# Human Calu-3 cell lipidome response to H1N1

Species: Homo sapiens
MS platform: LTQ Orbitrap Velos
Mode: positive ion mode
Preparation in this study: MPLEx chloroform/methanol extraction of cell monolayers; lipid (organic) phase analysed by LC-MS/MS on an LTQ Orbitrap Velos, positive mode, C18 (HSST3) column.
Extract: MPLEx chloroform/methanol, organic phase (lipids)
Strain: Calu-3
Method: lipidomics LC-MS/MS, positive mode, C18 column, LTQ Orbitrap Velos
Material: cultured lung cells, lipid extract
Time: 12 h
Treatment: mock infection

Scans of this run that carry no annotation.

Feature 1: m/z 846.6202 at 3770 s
{"ions": [[184.0003, 6], [399.3058, 9], [462.3103, 3], [508.2947, 3], [535.4923, 3], [663.6830, 4], [723.5179, 15], [724.6959, 3], [748.1365, 3], [748.7385, 15], [786.7347, 4], [787.6660, 100], [788.6726, 5], [803.5309, 3]]}

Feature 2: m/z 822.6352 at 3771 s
{"ions": [[617.8005, 3], [640.5267, 4], [642.7313, 8], [660.9419, 4], [724.7197, 8], [763.6169, 100], [764.7056, 3], [779.5227, 4]]}

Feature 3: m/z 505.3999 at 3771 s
{"ions": [[155.0341, 5], [301.1520, 5], [333.3344, 14], [393.0280, 6], [449.4086, 33], [459.3971, 15], [477.8584, 28], [487.2075, 16], [488.2654, 12], [490.1265, 15], [505.3977, 100]]}

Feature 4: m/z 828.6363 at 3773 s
{"ions": [[184.0018, 45], [185.0482, 10], [186.0653, 3], [687.6909, 100], [769.6173, 2], [810.7639, 3]]}

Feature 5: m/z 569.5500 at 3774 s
{"ions": [[149.1812, 38], [173.0291, 31], [259.2697, 39], [266.0272, 16], [303.8445, 24], [369.7608, 81], [377.2094, 48], [429.2673, 100], [430.3044, 84], [434.0481, 35], [457.6726, 51], [483.0291, 38], [506.4836, 40], [551.5304, 88]]}

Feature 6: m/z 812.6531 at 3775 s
{"ions": [[184.0298, 47], [208.0540, 9], [264.3231, 6], [620.7275, 7], [629.6775, 15], [630.7190, 26], [631.8320, 21], [632.7184, 86], [648.5642, 19], [649.7169, 7], [650.7892, 44], [753.5846, 100], [786.4664, 6], [798.4525, 6]]}

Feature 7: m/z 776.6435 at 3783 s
{"ions": [[184.0027, 100], [185.0236, 28], [186.0777, 11], [511.6122, 2], [512.4036, 4], [591.6479, 5], [635.6902, 5], [652.7188, 3]]}

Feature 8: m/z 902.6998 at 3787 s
{"ions": [[183.9886, 100], [592.5441, 6], [708.3600, 13], [709.3589, 5], [717.7692, 3], [719.7804, 5], [761.7847, 36], [842.6343, 11], [843.7454, 14], [858.9838, 5], [859.9088, 6], [884.7885, 13], [885.6674, 5], [902.7133, 73]]}

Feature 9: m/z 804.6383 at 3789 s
{"ions": [[184.0735, 55], [442.4836, 10], [562.5141, 9], [566.5187, 10], [663.6583, 50], [680.7448, 100], [706.6553, 9], [707.3336, 30], [708.5181, 56], [745.6000, 14], [761.7421, 79], [770.8060, 9], [786.7706, 30], [795.6198, 14]]}

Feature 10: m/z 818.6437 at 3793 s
{"ions": [[184.0021, 100], [185.0786, 22], [186.0434, 11], [211.0382, 3], [492.5646, 3], [520.6359, 3], [633.6200, 47], [677.6499, 6], [720.6473, 10], [759.5588, 29], [788.6611, 4], [800.7649, 15], [809.1392, 8], [809.7648, 6]]}

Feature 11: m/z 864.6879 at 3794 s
{"ions": [[184.0049, 18], [681.5175, 19], [684.7399, 8], [686.4397, 3], [702.6812, 3], [723.5499, 3], [724.6490, 3], [741.5219, 11], [769.4016, 3], [803.1863, 3], [804.5856, 5], [805.6515, 100], [821.6566, 23]]}

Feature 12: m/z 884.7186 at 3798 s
{"ions": [[308.0879, 26], [488.2720, 82], [489.4647, 24], [502.7757, 25], [546.4317, 100], [547.3596, 80], [628.5863, 28], [686.6935, 39], [697.3242, 29], [797.7833, 30], [824.0636, 35], [825.6190, 24], [861.8190, 35], [866.0577, 40]]}

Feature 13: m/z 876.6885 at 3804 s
{"ions": [[184.0670, 100], [526.4746, 6], [564.5121, 5], [592.1068, 8], [691.8029, 8], [693.6362, 28], [694.7440, 8], [735.7076, 73], [816.8362, 11], [817.7531, 50], [833.1302, 29], [833.8319, 38], [834.5334, 5], [858.7427, 7]]}

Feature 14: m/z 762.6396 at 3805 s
{"ions": [[184.0429, 100], [185.0164, 5], [240.1635, 4], [311.0864, 3], [476.4312, 3], [506.5439, 3], [579.9646, 3], [616.7590, 9], [617.7602, 7], [639.8041, 5], [684.2823, 3], [704.8320, 4], [740.7347, 3], [754.2227, 3]]}

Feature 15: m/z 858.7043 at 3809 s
{"ions": [[183.9824, 100], [385.3995, 16], [474.3638, 66], [673.6919, 32], [717.7883, 27], [735.7285, 9], [799.7772, 15], [800.7986, 12], [814.9967, 9], [815.7642, 82], [837.4851, 9], [840.7965, 39], [841.7677, 14], [849.5894, 11]]}

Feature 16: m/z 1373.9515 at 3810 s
{"ions": [[357.1001, 33], [523.6104, 37], [595.5024, 37], [769.5500, 53], [796.5271, 49], [880.7692, 60], [941.9980, 39], [963.9224, 37], [1036.4954, 34], [1149.0890, 45], [1184.1345, 68], [1337.1954, 58], [1346.1173, 46], [1356.0682, 100]]}

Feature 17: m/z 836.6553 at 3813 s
{"ions": [[391.4413, 2], [474.4990, 32], [521.5931, 2], [578.4258, 2], [631.7888, 3], [653.6072, 17], [658.7977, 4], [726.3942, 2], [777.6389, 100], [778.6860, 8], [818.7954, 10]]}

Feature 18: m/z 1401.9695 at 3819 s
{"ions": [[579.1200, 15], [604.6119, 16], [634.5491, 28], [781.6667, 13], [800.5730, 19], [826.7620, 16], [836.8091, 17], [947.6799, 13], [1081.4554, 25], [1251.7469, 13], [1344.9056, 18], [1360.0594, 26], [1370.8169, 20], [1383.9174, 100]]}

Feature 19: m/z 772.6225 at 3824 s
{"ions": [[184.0237, 100], [309.3224, 4], [504.4748, 8], [505.7076, 2], [508.2214, 2], [508.8338, 3], [701.1385, 5], [712.6921, 3], [713.7100, 8], [729.5186, 3], [754.6019, 5]]}

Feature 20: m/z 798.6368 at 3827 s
{"ions": [[184.0647, 67], [185.0778, 3], [291.3552, 11], [404.4249, 3], [510.5453, 4], [534.4480, 9], [615.7972, 14], [738.6989, 9], [739.8143, 100], [755.8041, 12], [760.2081, 7], [762.8164, 11], [768.9352, 14], [780.6902, 3]]}

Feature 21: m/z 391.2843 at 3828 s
{"ions": [[146.1311, 5], [149.0758, 15], [173.0801, 8], [179.1344, 4], [189.1821, 11], [201.2381, 4], [217.2641, 6], [221.2106, 5], [234.0302, 5], [268.0278, 3], [293.3237, 8], [294.2914, 100], [295.2927, 4], [373.4509, 13]]}

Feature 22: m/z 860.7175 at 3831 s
{"ions": [[208.0395, 36], [474.4283, 100], [476.3124, 27], [544.3722, 32], [590.4452, 27], [676.0437, 34], [737.6758, 68], [800.8000, 34], [801.7086, 53], [802.5967, 41], [835.2894, 29], [842.7510, 27], [843.5728, 44], [851.4034, 61]]}

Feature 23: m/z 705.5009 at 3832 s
{"ions": [[184.0732, 39], [185.0769, 4], [327.0780, 100], [453.2188, 87], [579.3596, 48], [705.5004, 14]]}

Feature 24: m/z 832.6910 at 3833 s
{"ions": [[184.0123, 100], [185.0100, 10], [448.5135, 12], [647.7137, 38], [649.5610, 17], [689.8049, 10], [691.7214, 50], [709.6543, 11], [745.6710, 12], [773.6484, 18], [774.7528, 10], [789.6217, 85], [814.6896, 21], [815.8403, 12]]}

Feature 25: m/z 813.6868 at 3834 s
{"ions": [[184.0467, 100], [185.0325, 3], [207.9105, 6], [531.6072, 6], [628.7958, 5], [630.7156, 4], [672.7161, 9], [715.6609, 12], [726.7010, 8], [754.5875, 16], [795.6912, 21], [796.9447, 3], [804.5188, 9], [813.6826, 22]]}

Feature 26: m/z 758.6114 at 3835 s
{"ions": [[184.0918, 100], [255.2064, 4], [393.0237, 4], [490.2157, 6], [502.4999, 5], [505.4518, 4], [520.6006, 6], [601.6199, 9], [615.7955, 5], [634.4634, 8], [660.5294, 4], [712.9591, 10], [722.0250, 4], [740.5654, 10]]}

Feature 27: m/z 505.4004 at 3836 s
{"ions": [[292.2116, 30], [349.2350, 27], [351.2867, 28], [431.3511, 100], [437.4097, 59], [446.5470, 36], [448.1737, 71], [449.2369, 70], [477.3701, 57], [486.2008, 39], [490.2268, 33], [491.9666, 35], [496.2881, 73], [499.1740, 33]]}

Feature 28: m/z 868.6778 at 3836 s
{"ions": [[184.0609, 100], [502.7845, 10], [543.4694, 11], [573.5111, 10], [584.1210, 7], [586.8893, 10], [587.8693, 7], [605.3774, 6], [619.8429, 6], [770.7834, 15], [781.4130, 7], [809.9796, 16], [845.0510, 16], [851.7628, 8]]}

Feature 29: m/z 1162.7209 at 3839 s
{"ions": [[428.2910, 32], [580.9835, 24], [640.2611, 31], [642.6030, 27], [691.2179, 25], [791.0527, 34], [802.7726, 25], [824.6808, 47], [867.6633, 45], [1076.2180, 35], [1131.3750, 25], [1132.7661, 44], [1144.1729, 56], [1144.8861, 100]]}

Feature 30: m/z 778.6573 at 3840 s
{"ions": [[124.9998, 5], [146.9817, 8], [184.0731, 100], [185.0767, 26], [186.0774, 11], [654.6146, 11]]}

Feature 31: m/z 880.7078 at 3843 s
{"ions": [[184.0282, 100], [185.0137, 22], [186.1001, 8], [642.5253, 9], [695.6772, 5], [697.7264, 25], [739.7493, 22], [820.7393, 11], [821.7531, 67], [822.6793, 8], [837.7062, 7], [850.9386, 4], [862.8510, 9], [863.7053, 4]]}

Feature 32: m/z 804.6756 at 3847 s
{"ions": [[184.0505, 100], [185.0813, 36], [186.0542, 20], [511.5424, 2], [621.7230, 4], [680.7062, 3], [761.8442, 2], [786.8898, 3]]}

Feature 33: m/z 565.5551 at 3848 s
{"ions": [[113.0826, 5], [127.1440, 8], [141.0714, 15], [155.1682, 23], [169.1160, 16], [183.2001, 26], [197.2412, 14], [211.2513, 4], [239.2682, 15], [253.2059, 41], [281.1982, 9], [291.2632, 41], [297.2251, 35], [309.2167, 100]]}

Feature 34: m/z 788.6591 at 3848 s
{"ions": [[183.9778, 100], [185.1330, 2], [462.2211, 11], [504.2587, 4], [506.2549, 3], [545.5538, 5], [647.5958, 9], [770.0131, 6], [771.1025, 8]]}

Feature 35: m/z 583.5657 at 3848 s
{"ions": [[311.3568, 12], [371.3212, 11], [442.1801, 30], [469.5040, 21], [485.7552, 12], [495.2091, 13], [497.4148, 12], [505.2048, 23], [509.8201, 14], [525.6199, 27], [547.3915, 14], [551.4535, 11], [565.5275, 100], [566.4179, 11]]}

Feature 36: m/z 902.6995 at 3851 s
{"ions": [[184.0146, 100], [464.4588, 5], [492.4450, 3], [520.5698, 4], [592.6191, 6], [718.7118, 2], [719.7793, 5], [761.8715, 4], [842.6382, 55], [843.6890, 81], [859.7427, 3], [883.8453, 3], [885.0500, 4]]}

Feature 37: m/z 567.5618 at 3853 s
{"ions": [[141.1070, 22], [155.1447, 28], [169.1639, 28], [170.2187, 22], [183.1115, 25], [253.2351, 39], [254.3045, 33], [291.3615, 26], [292.3499, 35], [297.3374, 30], [298.3322, 26], [309.2933, 64], [310.2691, 100], [311.3020, 39]]}

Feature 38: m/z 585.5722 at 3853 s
{"ions": [[171.1560, 13], [200.9630, 13], [233.1920, 20], [323.2937, 14], [367.2625, 15], [372.2401, 12], [374.0601, 23], [423.7047, 14], [455.4963, 17], [550.6106, 17], [551.3269, 13], [567.3945, 100], [568.4745, 89], [576.0792, 44]]}

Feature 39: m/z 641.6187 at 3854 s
{"ions": [[163.0346, 39], [215.0880, 37], [272.2578, 22], [297.2740, 21], [577.6558, 49], [578.4277, 75], [597.2719, 100], [623.5430, 26], [624.6690, 47]]}

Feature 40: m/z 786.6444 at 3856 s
{"ions": [[184.0288, 100], [313.2213, 4], [364.3076, 14], [392.2652, 63], [393.3677, 3], [395.3460, 32], [420.3000, 4], [423.4611, 6], [474.4711, 11], [603.7151, 3], [727.5758, 8], [756.6681, 2], [768.7150, 25], [769.7377, 3]]}

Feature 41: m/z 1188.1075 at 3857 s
{"ions": [[496.2275, 39], [553.5840, 62], [627.5633, 49], [632.6489, 39], [815.5686, 37], [861.9867, 76], [870.0769, 39], [928.6593, 51], [998.8470, 47], [1068.9191, 39], [1128.0389, 100], [1139.6672, 88], [1141.9805, 77], [1170.5635, 30]]}

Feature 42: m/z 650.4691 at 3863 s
{"ions": [[348.2295, 4], [349.1609, 5], [386.3238, 6], [387.2904, 10], [388.2322, 5], [441.3488, 12], [442.3324, 56], [443.3235, 100], [444.3012, 75], [538.4413, 4], [593.4321, 16], [594.4489, 51]]}

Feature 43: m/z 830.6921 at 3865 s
{"ions": [[184.0257, 100], [185.0733, 23], [186.0404, 10], [645.6592, 2], [689.6927, 14], [812.6111, 3]]}

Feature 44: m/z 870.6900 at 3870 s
{"ions": [[183.9858, 100], [545.4138, 18], [546.4036, 10], [551.4382, 9], [606.7778, 9], [617.4344, 9], [811.6536, 9], [812.4388, 8], [814.3243, 11], [815.3441, 13], [823.8156, 10], [842.7828, 14], [843.5088, 18], [853.3135, 20]]}

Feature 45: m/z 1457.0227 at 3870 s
{"ions": [[751.7417, 9], [809.4880, 81], [810.5820, 100], [897.7775, 9], [1048.7472, 8], [1277.8085, 9], [1286.1946, 9], [1377.3192, 8], [1410.2361, 11], [1417.0560, 11], [1418.9183, 11], [1437.8550, 8], [1438.6455, 10], [1457.0159, 9]]}

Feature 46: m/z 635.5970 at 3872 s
{"ions": [[269.2782, 12], [295.2724, 2], [393.3399, 3], [525.7013, 2], [543.6552, 4], [561.7458, 4], [617.7468, 100], [618.8002, 4]]}

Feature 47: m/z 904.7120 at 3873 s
{"ions": [[184.0060, 80], [430.4314, 30], [478.5140, 43], [556.8613, 49], [595.2078, 34], [630.1558, 31], [678.6104, 32], [710.4503, 82], [816.3180, 56], [845.6290, 48], [867.2502, 31], [870.2545, 33], [886.9446, 100], [897.5419, 31]]}

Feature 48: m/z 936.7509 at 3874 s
{"ions": [[684.1501, 47], [685.3733, 47], [802.7611, 32], [806.5383, 54], [814.5845, 47], [815.8086, 32], [818.8824, 32], [849.6129, 46], [857.1908, 85], [876.9103, 26], [882.0715, 100], [904.1461, 60], [917.9623, 50], [922.1826, 40]]}

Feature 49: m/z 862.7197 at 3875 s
{"ions": [[361.3832, 8], [389.3256, 7], [474.5143, 100], [477.2446, 6], [502.4850, 61], [633.7514, 8], [655.8539, 7], [657.6482, 7], [679.6433, 60], [739.8823, 6], [803.6591, 75], [804.9337, 21], [819.7000, 15], [844.8224, 29]]}

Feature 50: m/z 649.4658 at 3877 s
{"ions": [[348.2564, 1], [349.2502, 1], [386.3302, 1], [387.1996, 1], [441.2632, 3], [442.3753, 10], [443.3118, 12], [444.3421, 1], [592.3862, 1], [593.4944, 7], [594.4761, 1], [631.6995, 1], [649.4642, 100]]}

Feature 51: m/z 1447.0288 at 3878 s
{"ions": [[575.6107, 21], [601.8182, 10], [800.5387, 20], [845.6426, 10], [853.4218, 41], [854.5321, 60], [855.6515, 11], [871.4915, 100], [872.6089, 45], [873.6344, 10], [879.9795, 7], [880.6536, 9], [882.7032, 18], [1158.9551, 10]]}

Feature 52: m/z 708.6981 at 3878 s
{"ions": [[409.4279, 38], [411.4305, 55], [437.4891, 22], [439.4404, 100], [463.4167, 22], [467.5112, 38], [547.4752, 29], [632.7255, 26], [650.7179, 61], [663.4979, 26], [690.6469, 62], [691.6720, 79], [692.6771, 44], [693.4346, 32]]}

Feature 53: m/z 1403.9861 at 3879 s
{"ions": [[552.5685, 42], [576.3579, 35], [605.7585, 34], [687.3549, 60], [753.4668, 49], [754.4228, 37], [756.5740, 80], [791.6398, 39], [939.8693, 62], [1121.7246, 80], [1130.6219, 44], [1215.9952, 49], [1386.2363, 100], [1395.2723, 41]]}

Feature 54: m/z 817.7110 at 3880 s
{"ions": [[184.0411, 100], [185.1133, 11], [199.0191, 8], [292.2628, 6], [505.6990, 4], [521.1708, 5], [553.6228, 7], [652.7070, 8], [671.7653, 14], [693.6368, 4], [727.6890, 4], [759.8398, 6], [799.7745, 5], [800.7781, 5]]}

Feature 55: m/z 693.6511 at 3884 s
{"ions": [[184.0728, 100], [185.0766, 14], [347.1701, 3], [348.1776, 2], [381.4293, 2]]}

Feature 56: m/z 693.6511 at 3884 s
{"ions": [[184.0454, 100], [185.1269, 15], [348.2924, 11], [403.2144, 15], [404.3692, 21], [405.2623, 11], [460.4743, 11], [461.3967, 6], [578.5430, 5], [633.7865, 6], [650.7772, 10], [664.8336, 5], [675.7300, 48], [676.7429, 15]]}

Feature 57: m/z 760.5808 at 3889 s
{"ions": [[183.9800, 100], [184.8251, 5], [496.3908, 3], [504.5224, 3], [702.6307, 3]]}

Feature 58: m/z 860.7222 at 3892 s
{"ions": [[91.0546, 2], [120.9662, 2], [124.9995, 5], [164.0086, 2], [184.0729, 100], [185.0767, 11], [784.3405, 7]]}

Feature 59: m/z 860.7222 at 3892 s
{"ions": [[184.0237, 28], [185.1436, 10], [474.3544, 35], [476.5296, 78], [520.5312, 15], [677.5026, 18], [719.7378, 14], [736.7528, 9], [800.5574, 12], [801.8414, 26], [817.5735, 100], [842.1187, 10], [842.8373, 25], [843.6248, 11]]}

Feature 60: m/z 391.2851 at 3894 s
{"ions": [[117.1046, 4], [133.9668, 3], [155.0962, 2], [237.0012, 3], [251.2895, 4], [294.3191, 100], [332.2242, 2], [333.3562, 4], [335.3918, 9], [347.2376, 2]]}

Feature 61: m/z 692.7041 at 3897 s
{"ions": [[184.0084, 97], [309.3034, 3], [403.3791, 7], [463.3531, 4], [464.5322, 4], [485.4389, 3], [612.5297, 3], [637.0107, 3], [650.6140, 3], [657.5388, 3], [674.0715, 6], [674.6841, 7], [675.4875, 15], [692.6937, 100]]}

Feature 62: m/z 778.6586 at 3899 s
{"ions": [[184.0164, 100], [185.0575, 27], [186.1036, 9], [392.4221, 4], [654.7308, 24], [760.7804, 2]]}

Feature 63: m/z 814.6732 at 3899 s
{"ions": [[184.0608, 100], [184.9303, 22], [354.7772, 12], [426.2043, 13], [502.4842, 14], [510.4654, 19], [531.7983, 13], [533.3886, 23], [560.4835, 16], [572.4742, 13], [688.3411, 20], [752.8574, 42], [796.8041, 42], [811.3058, 18]]}

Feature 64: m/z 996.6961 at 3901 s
{"ions": [[441.2393, 37], [533.0890, 64], [745.6943, 41], [790.6855, 39], [883.6700, 31], [939.8717, 63], [940.9583, 62], [960.1318, 82], [977.9171, 92], [978.7803, 100]]}

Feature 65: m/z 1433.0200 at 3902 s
{"ions": [[588.1812, 15], [831.4348, 13], [909.1099, 20], [1291.1465, 22], [1415.3218, 100]]}

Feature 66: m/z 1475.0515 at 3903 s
{"ions": [[575.5947, 11], [599.5245, 8], [601.5454, 32], [602.5694, 19], [626.5650, 7], [848.6381, 7], [873.6150, 34], [874.5767, 24], [875.6548, 100], [876.6138, 14], [877.6798, 12], [899.5636, 22], [900.6907, 10], [901.5422, 9]]}

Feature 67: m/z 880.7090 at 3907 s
{"ions": [[184.0202, 100], [185.0245, 27], [186.0385, 12], [695.5876, 5], [697.6305, 4], [739.8356, 41], [798.4626, 3], [820.9014, 7], [821.7463, 37], [837.1453, 4], [837.7815, 6], [849.4137, 3], [862.8340, 17], [863.9885, 5]]}

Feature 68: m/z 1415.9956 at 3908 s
{"ions": [[567.5811, 49], [588.3288, 37], [824.0684, 73], [849.6847, 37], [862.6364, 61], [865.6222, 40], [905.8571, 38], [906.6254, 42], [940.6465, 43], [1038.1978, 49], [1089.8022, 39], [1156.1464, 37], [1301.3060, 50], [1398.4076, 100]]}

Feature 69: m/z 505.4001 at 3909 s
{"ions": [[299.3002, 47], [487.8549, 100], [491.0880, 42], [492.2794, 29], [497.2733, 17], [498.3098, 8]]}

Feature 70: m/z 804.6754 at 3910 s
{"ions": [[184.0737, 100], [185.0006, 26], [186.0894, 12], [621.6851, 3], [663.7916, 3]]}

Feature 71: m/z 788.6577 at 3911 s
{"ions": [[184.0599, 100], [236.7929, 4], [366.3536, 3], [495.5656, 5], [505.2054, 9], [507.3125, 3], [600.3948, 9], [647.7295, 10], [690.5752, 3], [713.6837, 5], [732.2756, 4], [760.9528, 3], [770.7521, 6], [772.3666, 8]]}

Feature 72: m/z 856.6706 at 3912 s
{"ions": [[124.9997, 3], [184.0729, 100], [185.0766, 14], [186.0772, 5], [715.6588, 12]]}

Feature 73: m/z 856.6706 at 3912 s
{"ions": [[184.0465, 25], [185.1395, 4], [599.6100, 2], [715.7081, 100], [716.5535, 3], [797.7659, 3], [813.1989, 2], [838.9084, 4]]}

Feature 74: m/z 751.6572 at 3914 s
{"ions": [[110.8564, 2], [146.9814, 3], [184.0730, 100], [185.0765, 34], [186.0773, 28], [187.0809, 3], [327.1735, 5], [387.2894, 4], [388.2949, 3], [404.6706, 2], [462.4582, 3], [653.4919, 46], [669.2432, 3]]}

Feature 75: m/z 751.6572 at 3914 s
{"ions": [[184.0643, 53], [185.0769, 14], [186.0654, 12], [364.2653, 9], [365.2302, 11], [390.2447, 11], [391.3520, 19], [653.5442, 100], [654.5774, 13], [708.6072, 7], [709.5464, 11], [733.5355, 37], [734.6019, 16], [751.6571, 35]]}

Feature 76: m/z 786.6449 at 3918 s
{"ions": [[183.9933, 100], [364.3307, 6], [392.2415, 7], [432.2686, 5], [448.4470, 19], [490.3647, 12], [503.4721, 5], [506.5363, 6], [528.5846, 9], [660.6898, 5], [661.4761, 10], [743.1576, 12], [768.9554, 16], [769.6685, 8]]}

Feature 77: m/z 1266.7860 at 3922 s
{"ions": [[537.5909, 24], [670.5679, 23], [695.5284, 21], [939.0719, 25], [963.8931, 22], [984.6521, 20], [1098.8942, 34], [1154.9059, 21], [1205.4834, 25], [1210.8097, 90], [1215.0846, 41], [1224.1754, 20], [1248.3735, 100], [1249.1116, 38]]}

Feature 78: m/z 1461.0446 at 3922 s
{"ions": [[601.6391, 33], [825.5437, 60], [837.9591, 26], [853.6267, 49], [859.7373, 65], [867.4896, 68], [871.5018, 100], [872.6151, 46], [885.5699, 70], [900.7074, 51], [901.6827, 28], [1401.3335, 24], [1451.7177, 46], [1461.0455, 27]]}

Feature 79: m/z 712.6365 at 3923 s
{"ions": [[412.2870, 40], [413.4312, 26], [425.4041, 25], [426.3855, 20], [438.3774, 33], [439.4465, 37], [440.4705, 47], [441.3787, 57], [550.4738, 61], [551.5634, 100], [653.5306, 17], [655.9579, 18], [694.6514, 55], [695.7565, 48]]}

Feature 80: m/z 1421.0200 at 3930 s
{"ions": [[573.6526, 36], [668.6620, 8], [964.5760, 20], [981.8203, 34], [1139.2324, 42], [1140.6047, 16], [1147.7174, 19], [1180.0884, 44], [1274.2688, 20], [1360.0432, 17], [1366.3318, 29], [1403.1365, 100], [1403.9891, 29]]}

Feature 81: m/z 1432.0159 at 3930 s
{"ions": [[802.9398, 30], [803.8026, 32], [831.5557, 22], [940.7148, 26], [957.6554, 29], [1104.0724, 22], [1107.9773, 20], [1161.5721, 26], [1243.9688, 24], [1334.2074, 26], [1372.3198, 55], [1396.1232, 19], [1414.1135, 100], [1423.0439, 54]]}

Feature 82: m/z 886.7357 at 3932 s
{"ions": [[585.9469, 68], [631.6471, 54], [649.9225, 38], [700.6471, 36], [724.5924, 34], [753.8582, 42], [827.6416, 97], [830.4415, 46], [843.6781, 40], [844.4861, 70], [851.1494, 33], [851.9266, 55], [868.2959, 87], [869.2362, 100]]}

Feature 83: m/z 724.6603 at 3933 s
{"ions": [[184.1581, 19], [311.3171, 39], [327.2520, 26], [361.3900, 41], [364.2803, 100], [386.3398, 15], [407.2739, 17], [417.2594, 16], [664.5366, 20], [681.5782, 59], [682.8090, 18], [698.8351, 18], [706.8368, 50], [707.7460, 38]]}

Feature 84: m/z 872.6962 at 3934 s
{"ions": [[183.9884, 100], [185.0106, 19], [186.1333, 16], [574.5521, 12], [590.5067, 22], [599.5726, 7], [615.3651, 6], [616.5770, 9], [687.7848, 43], [812.3507, 6], [813.6288, 41], [843.9399, 8], [853.9702, 7], [854.8995, 26]]}

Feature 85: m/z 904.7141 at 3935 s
{"ions": [[183.9738, 100], [510.2916, 3], [552.4680, 3], [592.5229, 13], [619.6439, 4], [647.4981, 5], [721.7588, 5], [763.7780, 25], [844.4949, 3], [845.7454, 13], [860.8378, 7], [861.7715, 9], [885.9758, 6], [886.8253, 3]]}

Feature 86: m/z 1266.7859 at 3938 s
{"ions": [[558.2403, 46], [1016.4390, 21], [1054.6444, 8], [1088.1781, 31], [1222.4779, 66], [1224.0875, 100], [1245.3115, 38], [1249.4718, 39], [1251.5095, 89], [1253.3976, 20]]}

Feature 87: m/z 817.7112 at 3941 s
{"ions": [[184.0678, 100], [185.0863, 53], [186.1424, 32], [348.2177, 44], [354.9259, 22], [476.4306, 25], [505.3074, 24], [535.4368, 20], [565.4497, 91], [633.5942, 61], [694.0168, 48], [753.7028, 56], [782.9432, 23]]}

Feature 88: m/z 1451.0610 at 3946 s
{"ions": [[575.5356, 28], [576.5928, 40], [601.6665, 27], [602.6052, 38], [604.6412, 11], [831.6255, 10], [847.6649, 23], [848.6547, 16], [849.6233, 100], [850.5706, 84], [875.5981, 77], [876.6064, 87], [877.6099, 19], [878.5940, 24]]}

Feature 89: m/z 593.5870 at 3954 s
{"ions": [[141.1061, 20], [155.1334, 26], [169.2050, 30], [183.2178, 29], [225.2714, 34], [239.2524, 19], [263.3058, 21], [281.2709, 100], [297.2604, 27], [309.3375, 34], [319.3648, 36], [337.4155, 67], [353.3698, 25], [575.7609, 18]]}

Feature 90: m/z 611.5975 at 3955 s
{"ions": [[369.4016, 100], [383.2890, 31], [465.4812, 13], [575.4742, 29], [583.0648, 58], [593.5408, 99], [598.2321, 62]]}

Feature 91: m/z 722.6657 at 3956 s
{"ions": [[95.0856, 4], [109.1016, 3], [121.1016, 2], [124.9995, 5], [184.0730, 100], [185.0766, 27], [186.0776, 11], [320.3322, 2], [338.3425, 4], [339.2881, 6], [423.3806, 4]]}
